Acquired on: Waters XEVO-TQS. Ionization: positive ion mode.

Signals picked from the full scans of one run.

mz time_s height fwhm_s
415.030 41 1.3e8 25
415.222 41 1.3e8 25
473.602 44 1.3e8 19
473.538 44 1.3e8 19
549.903 44 1.3e8 13
474.114 44 1.3e8 19
454.462 44 1.3e8 25
454.526 44 1.3e8 16
313.374 44 1.3e8 9
452.414 44 1.3e8 16
313.246 44 1.3e8 9
313.182 44 1.3e8 9
313.118 44 1.3e8 9
313.054 44 1.3e8 9
312.990 44 1.3e8 9
313.438 44 1.3e8 9
312.862 44 1.3e8 9
474.562 44 1.3e8 16
472.514 44 1.1e8 16
550.928 44 1.0e8 22
474.626 44 9.8e7 13
551.312 44 9.6e7 22
550.992 44 9.5e7 22
551.504 44 9.5e7 22
551.440 44 9.3e7 22
551.056 44 9.2e7 22
551.376 44 9.1e7 22
551.248 44 9.0e7 22
474.754 44 8.0e7 13
474.690 44 7.5e7 13
475.074 44 7.3e7 16
475.202 44 7.3e7 19
474.818 44 7.0e7 19
475.138 44 7.0e7 19
475.010 44 6.9e7 16
475.266 44 6.7e7 16
474.946 44 6.6e7 16
475.330 44 6.4e7 16
473.666 47 1.3e8 19
473.730 47 1.3e8 19
